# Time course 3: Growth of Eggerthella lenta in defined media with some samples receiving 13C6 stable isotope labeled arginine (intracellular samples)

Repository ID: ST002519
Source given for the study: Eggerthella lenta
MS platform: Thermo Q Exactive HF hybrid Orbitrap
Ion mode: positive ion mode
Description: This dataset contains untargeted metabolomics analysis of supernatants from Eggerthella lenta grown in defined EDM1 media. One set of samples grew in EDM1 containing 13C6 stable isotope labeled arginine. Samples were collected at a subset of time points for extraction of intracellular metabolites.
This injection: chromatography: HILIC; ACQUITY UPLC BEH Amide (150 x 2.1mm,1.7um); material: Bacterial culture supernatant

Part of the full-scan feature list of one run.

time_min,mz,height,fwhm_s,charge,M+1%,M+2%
9.13,118.088,5.6e4,18,-,-,-
9.13,158.035,5.1e4,11,-,-,-
9.13,214.211,4.9e4,6,-,-,-
9.14,188.140,2.8e5,4,-,-,-
9.14,122.097,1.1e5,38,-,-,-
9.14,214.977,1.1e5,20,-,-,-
9.14,213.208,9.6e4,20,-,-,-
9.14,198.194,7.1e4,13,-,-,-
9.15,196.161,2.0e5,5,-,-,-
9.16,198.177,2.2e5,10,-,-,-
9.16,119.086,7.2e4,7,-,-,-
9.17,494.812,1.3e5,13,-,-,-
9.17,78.042,5.9e4,5,-,-,-
9.17,200.164,4.6e4,23,-,-,-
9.18,120.066,6.1e5,43,-,-,-
9.18,88.076,2.1e5,12,-,-,-
9.18,200.192,8.9e4,28,-,-,-
9.18,145.097,8.6e4,36,-,-,-
9.18,127.098,5.8e4,3,-,-,-
9.18,200.074,5.6e4,16,-,-,-
9.18,161.129,5.5e4,3,-,-,-
9.18,89.107,5.3e4,3,-,-,-
9.18,64.016,5.3e4,10,-,-,-
9.18,118.069,4.7e4,15,-,-,-
9.19,214.029,2.6e5,6,-,-,-
9.19,228.197,1.4e5,32,-,-,-
9.19,142.948,1.2e5,4,-,-,-
9.19,425.976,5.6e4,4,-,-,-
9.19,195.123,4.9e4,5,-,-,-
9.19,128.107,4.9e4,14,-,-,-
9.20,214.148,3.3e5,15,-,-,-
9.20,196.156,8.0e4,12,-,-,-
9.20,197.168,7.6e4,11,-,-,-
9.20,196.220,6.5e4,31,-,-,-
9.20,468.817,5.5e4,6,-,-,-
9.20,136.022,4.7e4,34,-,-,-
9.20,214.039,4.6e4,3,-,-,-
9.21,348.858,1.7e5,9,-,-,-
9.21,214.116,1.4e5,6,-,-,-
9.21,446.835,1.2e5,9,-,-,-
9.23,174.124,4.5e5,5,1,9,-
9.23,146.981,2.0e5,13,-,-,-
9.23,312.032,7.0e4,4,-,-,-
9.23,119.086,6.0e4,4,-,-,-
9.23,154.017,5.0e4,2,-,-,-
9.23,182.190,5.0e4,27,-,-,-
9.23,218.944,4.7e4,5,-,-,-
9.25,269.026,1.9e5,4,-,-,-
9.25,215.081,1.1e5,7,-,-,-
9.25,231.103,8.9e4,29,-,-,-
9.25,120.966,8.3e4,7,-,-,-
9.25,416.861,6.8e4,4,-,-,-
9.25,158.020,6.0e4,9,-,-,-
9.25,448.835,4.8e4,9,-,-,-
9.26,90.055,4.6e5,6,-,-,-
9.26,144.982,4.5e5,14,-,-,-
9.26,95.049,3.1e5,6,-,-,-
9.26,196.961,2.0e5,5,-,-,-
9.26,88.076,2.0e5,4,-,-,-
9.26,198.181,1.8e5,8,-,-,-
9.26,196.180,1.6e5,4,-,-,-
9.26,216.081,1.3e5,11,1,23,-
9.26,151.601,1.0e5,3,-,-,-
9.26,278.876,7.9e4,7,-,-,-
9.26,193.930,7.3e4,12,-,-,-
9.27,293.098,5.4e4,10,-,-,-
9.27,389.884,5.1e4,9,-,-,-
9.28,60.045,3.3e5,5,-,-,-
9.29,214.071,3.8e5,9,-,-,-
9.29,214.064,1.3e5,15,-,-,-
9.31,110.071,3.3e5,3,-,-,-
9.31,229.674,1.7e5,5,2,32,-
9.31,214.053,8.3e4,12,-,-,-
9.31,103.956,6.7e4,11,-,-,-
9.33,77.039,7.4e5,10,-,-,-
9.33,196.162,2.7e5,10,-,-,-
9.33,124.087,1.2e5,77,-,-,-
9.33,219.048,6.0e4,24,-,-,-
9.33,234.956,5.4e4,10,-,-,-
9.34,87.092,6.8e5,8,-,-,-
9.34,177.087,1.0e5,13,-,-,-
9.34,189.135,9.2e4,3,-,-,-
9.34,224.059,8.4e4,13,-,-,-
9.34,124.051,5.2e4,4,-,-,-
9.35,95.049,2.9e5,5,-,-,-
9.35,215.105,9.0e4,4,-,-,-
9.35,197.168,8.2e4,10,-,-,-
9.35,159.121,7.6e4,7,-,-,-
9.35,430.111,7.3e4,2,-,-,-
9.36,178.059,4.8e5,6,-,-,-
9.36,214.030,3.1e5,5,-,-,-
9.36,93.045,2.4e5,5,-,-,-
9.36,88.076,2.3e5,27,-,-,-
9.36,323.085,2.1e5,3,-,-,-
9.36,142.004,2.0e5,39,-,-,-
9.36,82.053,1.7e5,5,-,-,-
9.36,146.027,1.5e5,10,-,-,-
9.36,405.950,1.4e5,4,-,-,-
9.36,105.070,8.9e4,29,-,-,-
9.36,164.136,8.3e4,37,-,-,-
9.36,584.357,7.8e4,5,-,-,-
9.36,156.626,7.1e4,4,-,-,-
9.36,218.154,5.5e4,30,-,-,-
9.36,195.123,5.3e4,11,-,-,-
9.36,606.371,5.2e4,8,-,-,-
9.36,97.040,4.8e4,9,-,-,-
9.37,90.055,5.3e5,24,-,-,-
9.37,83.060,3.4e5,5,-,-,-
9.37,95.060,2.7e5,7,-,-,-
9.37,343.063,1.9e5,3,-,-,-
9.37,111.055,1.5e5,5,-,-,-
9.37,106.050,1.5e5,9,-,-,-
9.37,396.126,1.4e5,4,-,-,-
9.37,77.037,9.7e4,7,-,-,-
9.37,186.149,9.7e4,36,-,-,-
9.37,111.068,9.5e4,4,-,-,-
9.37,196.120,6.9e4,12,-,-,-
9.37,139.050,6.9e4,5,-,-,-
9.37,88.112,6.4e4,6,-,-,-
9.37,155.529,6.3e4,4,-,-,-
9.37,81.045,5.3e4,4,-,-,-
9.38,562.344,5.0e4,18,-,-,-
9.39,106.086,8.2e4,6,-,-,-
9.40,108.056,1.0e5,12,-,-,-
9.40,233.122,7.3e4,36,-,-,-
9.40,78.042,5.5e4,5,-,-,-
9.41,70.065,7.5e5,8,-,-,-
9.42,60.056,1.2e5,3,-,-,-
9.42,180.160,1.1e5,37,-,-,-
9.43,175.772,5.1e5,3,-,-,-
9.43,174.470,4.9e5,3,-,-,-
9.44,131.129,1.4e5,5,-,-,-
9.44,73.063,6.1e4,5,-,-,-
9.44,523.343,5.9e5,3,-,-,-
9.44,197.101,4.4e5,6,-,-,-
9.44,157.109,4.3e5,3,-,-,-
9.44,114.103,3.3e5,4,-,-,-
9.44,74.024,2.3e5,3,-,-,-
9.44,73.064,2.0e5,3,-,-,-
9.44,87.080,1.5e5,4,-,-,-
9.44,621.319,1.4e5,5,-,-,-
9.44,87.306,1.4e5,3,-,-,-
9.44,92.037,1.4e5,6,-,-,-
9.44,292.198,1.0e5,4,-,-,-
9.44,87.308,9.5e4,3,-,-,-
9.44,119.086,6.4e4,6,-,-,-
9.44,90.091,5.6e4,8,-,-,-
9.45,175.775,3.9e5,4,-,-,-
9.45,174.466,3.7e5,4,-,-,-
9.46,112.087,3.3e5,7,-,-,-
9.46,85.076,3.1e5,5,-,-,-
9.46,128.082,9.6e4,14,-,-,-
9.46,60.064,5.2e4,25,-,-,-
9.47,214.030,2.5e5,6,-,-,-
9.47,447.208,1.4e5,6,-,-,-
9.47,127.098,9.5e4,8,-,-,-
9.47,145.170,6.6e4,5,-,-,-
9.47,91.054,4.7e4,5,-,-,-
9.49,295.078,1.1e5,4,-,-,-
9.49,105.070,9.6e4,5,-,-,-
9.49,129.114,8.8e4,4,-,-,-
9.49,125.071,8.3e4,4,-,-,-
9.50,60.045,3.8e5,22,-,-,-
9.50,214.149,3.2e5,14,-,-,-
9.50,196.159,2.3e5,6,-,-,-
9.50,158.081,1.3e5,5,-,-,-
9.50,152.047,9.7e4,5,-,-,-
9.52,214.062,1.1e5,5,-,-,-
9.52,106.086,6.9e4,6,-,-,-
9.52,134.081,8.2e5,4,-,-,-
9.52,148.110,4.0e5,3,-,-,-
9.52,169.094,2.2e5,3,-,-,-
9.52,111.092,2.2e5,41,-,-,-
9.52,93.045,8.6e4,2,-,-,-
9.52,562.344,6.2e4,5,-,-,-
9.52,73.084,5.4e4,3,-,-,-
9.53,214.972,1.6e5,18,-,-,-
9.53,213.212,1.6e5,26,-,-,-
9.53,356.073,1.3e5,2,-,-,-
9.53,197.168,6.8e4,4,-,-,-
9.53,196.220,6.4e4,4,-,-,-
9.53,99.092,5.7e4,15,-,-,-
9.53,197.167,5.4e4,5,-,-,-
9.53,371.316,5.2e4,4,-,-,-
9.55,279.203,2.4e5,3,-,-,-
9.55,170.027,7.1e4,4,-,-,-
9.55,97.040,5.7e4,4,-,-,-
9.56,71.069,5.1e5,5,-,-,-
9.56,138.114,1.8e5,5,-,-,-
9.56,73.076,9.5e4,22,-,-,-
9.56,78.042,6.5e4,13,-,-,-
9.56,68.050,6.1e4,6,-,-,-
9.57,117.068,7.0e5,5,-,-,-
9.57,98.060,4.2e5,4,-,-,-
9.57,233.022,1.8e5,5,-,-,-
9.57,121.087,1.2e5,3,-,-,-
9.57,235.022,1.2e5,5,-,-,-
9.57,159.027,9.7e4,16,-,-,-
9.57,115.718,9.1e4,6,-,-,-
9.57,217.098,8.0e4,5,-,-,-
9.57,71.049,7.9e4,3,-,-,-
9.57,233.122,7.7e4,10,-,-,-
9.57,130.159,7.0e4,45,-,-,-
9.57,98.097,6.3e4,10,-,-,-
9.57,104.899,5.4e4,8,-,-,-
9.58,155.079,4.8e5,5,-,-,-
9.58,132.666,2.6e5,5,-,-,-
9.58,133.529,2.6e5,3,-,-,-
9.58,115.720,1.9e5,2,-,-,-
9.58,116.423,1.9e5,3,-,-,-
9.58,142.004,1.7e5,5,-,-,-
9.58,385.146,1.6e5,5,-,-,-
9.58,417.084,1.5e5,5,-,-,-
9.58,483.123,1.2e5,6,-,-,-
9.58,323.102,6.4e4,4,-,-,-
9.60,116.067,6.0e5,4,-,-,-
9.60,321.107,1.4e5,6,-,-,-
9.60,119.086,6.8e4,11,-,-,-
9.61,116.058,9.7e4,7,-,-,-
9.61,214.056,9.3e4,6,-,-,-
9.61,157.134,4.6e4,15,-,-,-
9.62,113.071,5.2e5,8,-,-,-
9.62,196.159,1.9e5,7,-,-,-
9.62,197.167,8.6e4,4,-,-,-
9.62,308.193,8.5e4,7,-,-,-
9.62,98.961,7.7e4,7,-,-,-
9.63,77.039,6.9e5,3,-,-,-
9.63,214.033,3.7e5,18,-,-,-
9.63,95.049,3.5e5,17,-,-,-
9.63,143.959,2.2e5,13,-,-,-
9.63,191.114,7.4e4,4,-,-,-
9.63,109.076,4.7e4,2,-,-,-
9.64,186.981,2.1e5,19,-,-,-
9.64,304.040,1.6e5,4,-,-,-
9.64,175.110,1.4e5,8,-,-,-
9.65,184.986,5.2e5,14,-,-,-
9.65,163.054,1.2e5,5,-,-,-
9.65,161.970,6.2e4,6,-,-,-
9.65,177.123,5.8e4,9,-,-,-
9.66,214.070,4.1e5,17,-,-,-
9.66,214.030,2.9e5,4,-,-,-
9.66,214.112,2.5e5,16,-,-,-
9.66,139.988,1.7e5,18,-,-,-
9.66,175.112,1.6e5,4,-,-,-
9.66,214.978,1.4e5,7,-,-,-
9.66,235.130,9.6e4,5,-,-,-
9.66,145.955,8.2e4,13,-,-,-
9.66,233.122,7.3e4,6,-,-,-
9.66,114.956,6.6e4,4,-,-,-
9.67,87.092,5.8e5,19,-,-,-
9.67,198.177,2.6e5,10,-,-,-
9.67,196.180,1.6e5,16,-,-,-
9.67,175.128,1.5e5,7,-,-,-
9.67,169.097,1.1e5,20,-,-,-
9.67,95.060,1.0e5,12,-,-,-
9.67,350.016,8.4e4,3,-,-,-
9.67,115.123,6.8e4,20,-,-,-
9.67,175.131,6.8e4,7,-,-,-
9.67,73.084,6.2e4,20,-,-,-
9.67,175.105,6.2e4,6,-,-,-
9.67,195.123,6.0e4,12,-,-,-
9.67,181.139,5.5e4,12,-,-,-
9.67,196.119,5.4e4,9,-,-,-
9.68,157.074,1.0e5,10,-,-,-
9.68,198.196,6.7e4,4,-,-,-
9.68,286.994,6.6e4,9,-,-,-
9.68,218.154,5.1e4,14,-,-,-
9.68,111.075,5.0e4,5,-,-,-
9.69,60.056,6.3e4,9,-,-,-
9.70,214.034,3.6e5,5,-,-,-
9.70,106.086,1.1e5,22,-,-,-
9.70,267.157,1.0e5,4,-,-,-
9.70,284.994,7.1e4,15,-,-,-
9.70,198.085,6.1e4,11,-,-,-
9.71,214.109,4.1e5,5,-,-,-
9.71,196.188,5.6e4,5,-,-,-
9.71,158.035,5.1e4,17,-,-,-
9.72,116.084,5.2e4,4,-,-,-
9.72,150.128,4.9e4,27,-,-,-
9.72,236.957,4.9e4,12,-,-,-
9.73,114.091,3.2e5,20,-,-,-
9.73,214.067,2.5e5,4,-,-,-
9.73,196.178,1.7e5,8,-,-,-
9.73,359.058,1.7e5,4,-,-,-
9.73,139.050,5.3e4,14,-,-,-
9.74,214.146,3.7e5,18,1,13,-
9.74,214.029,2.2e5,6,-,-,-
9.74,119.086,5.6e4,6,-,-,-
9.75,130.086,2.7e5,87,-,-,-
9.75,88.076,2.0e5,4,-,-,-
9.75,214.064,1.7e5,13,-,-,-
9.75,214.119,1.1e5,15,-,-,-
9.75,305.146,7.1e4,2,-,-,-
9.75,219.048,4.8e4,10,-,-,-
9.76,111.092,1.8e5,39,-,-,-
9.76,132.105,9.8e4,5,-,-,-
9.77,255.047,1.2e5,3,-,-,-
9.78,214.113,2.8e5,10,-,-,-
9.78,78.042,5.1e4,9,-,-,-
9.79,106.050,8.3e4,6,-,-,-
9.79,185.983,4.8e4,22,-,-,-
9.81,105.045,2.1e5,26,-,-,-
9.81,193.930,9.3e4,10,-,-,-
9.82,214.057,1.2e5,7,-,-,-
9.82,214.060,1.1e5,14,-,-,-
9.82,196.159,2.4e5,115,-,-,-
9.82,196.159,2.3e5,22,-,-,-
9.82,215.081,1.2e5,3,-,-,-
9.82,370.840,5.1e4,5,-,-,-
9.84,87.092,5.4e5,12,-,-,-
9.84,95.049,4.1e5,17,-,-,-
9.84,196.166,4.0e5,5,1,22,-
9.84,60.045,3.8e5,9,-,-,-
9.84,198.177,2.8e5,9,-,-,-
9.84,88.076,2.1e5,9,-,-,-
9.84,231.111,1.5e5,4,-,-,-
9.84,142.948,1.3e5,9,-,-,-
9.84,389.069,1.2e5,2,-,-,-
9.84,196.156,9.0e4,9,-,-,-
9.84,291.907,8.5e4,9,-,-,-
9.84,78.042,6.8e4,3,-,-,-
9.84,219.048,5.9e4,23,-,-,-
9.84,159.026,5.3e4,3,-,-,-
9.84,170.117,5.2e4,11,-,-,-
9.84,293.908,4.8e4,8,-,-,-
9.84,114.091,3.4e5,15,-,-,-
9.84,198.181,1.8e5,4,-,-,-
9.84,216.081,1.3e5,6,-,-,-
9.84,213.207,1.1e5,8,-,-,-
9.84,232.114,5.9e4,3,-,-,-
9.86,77.037,7.6e4,6,-,-,-
9.87,60.045,4.0e5,10,-,-,-
9.88,196.180,1.8e5,12,-,-,-
9.88,116.073,1.6e5,4,-,-,-
9.88,198.196,8.1e4,7,-,-,-
9.88,290.146,7.1e4,3,-,-,-
9.88,132.104,7.0e4,10,-,-,-
9.88,380.095,6.4e4,3,-,-,-
9.88,119.086,6.2e4,12,-,-,-
9.88,195.123,5.4e4,15,-,-,-
9.88,159.026,5.0e4,10,-,-,-
9.89,263.013,7.6e5,3,1,8,11
9.89,113.071,1.9e5,20,-,-,-
9.89,294.951,8.1e4,4,-,-,-
9.89,116.074,7.8e4,4,-,-,-
9.89,181.139,7.1e4,3,-,-,-
9.90,70.065,7.9e5,6,-,-,-
9.90,110.071,6.3e5,4,1,7,-
9.90,214.105,5.0e5,9,-,-,-
9.90,60.257,4.1e5,4,-,-,-
9.90,60.258,4.1e5,4,-,-,-
9.90,147.113,4.0e5,3,-,-,-
9.90,481.055,3.7e5,3,1,16,16
9.90,151.984,1.7e5,3,-,-,-
9.90,120.012,1.4e5,3,-,-,-
9.90,245.023,9.8e4,3,-,-,-
9.90,157.074,8.3e4,3,-,-,-
9.90,122.081,7.2e4,15,-,-,-
9.91,159.077,8.3e5,4,1,6,-
9.91,122.027,9.9e4,4,-,-,-
9.91,74.024,9.8e4,3,-,-,-
9.91,152.992,6.7e4,2,-,-,-
9.91,195.025,6.6e4,3,-,-,-
9.92,77.039,7.3e5,4,-,-,-
9.92,157.061,3.0e5,10,-,-,-
9.92,196.153,8.3e4,24,-,-,-
9.92,214.053,8.0e4,14,-,-,-
9.93,354.043,2.8e5,4,-,-,-
9.93,224.060,1.6e5,7,-,-,-
9.93,214.050,8.6e4,8,-,-,-
9.93,139.050,5.4e4,19,-,-,-
9.94,198.181,1.6e5,8,-,-,-
9.94,177.087,7.5e4,3,-,-,-
9.94,214.132,6.9e4,8,-,-,-
9.94,431.043,6.6e4,7,-,-,-
9.95,144.982,5.7e5,20,-,-,-
9.95,198.177,2.4e5,6,-,-,-
9.95,133.028,7.2e4,4,-,-,-
9.95,234.948,5.9e4,10,-,-,-
9.96,146.981,2.3e5,20,-,-,-
9.96,215.105,1.1e5,4,-,-,-
9.96,158.019,5.8e4,10,-,-,-
9.97,216.081,1.2e5,8,1,20,-
9.97,215.081,9.9e4,6,-,-,-
9.97,103.956,7.5e4,11,-,-,-
9.97,106.050,7.3e4,5,-,-,-
9.98,214.028,1.1e5,6,-,-,-
10.00,440.127,1.5e5,3,-,-,-
10.00,142.939,5.6e4,10,-,-,-
10.00,118.069,5.2e4,8,-,-,-
10.01,90.055,5.8e5,16,-,-,-
10.01,87.092,4.6e5,7,-,-,-
10.01,214.035,3.5e5,7,-,-,-
10.01,231.111,1.5e5,6,-,-,-
10.01,105.070,1.1e5,36,-,-,-
10.01,214.123,1.0e5,20,-,-,-
10.01,200.075,6.3e4,23,-,-,-
10.01,196.121,6.0e4,16,-,-,-
10.02,214.074,6.1e5,82,-,-,-
10.02,97.969,1.7e5,32,-,-,-
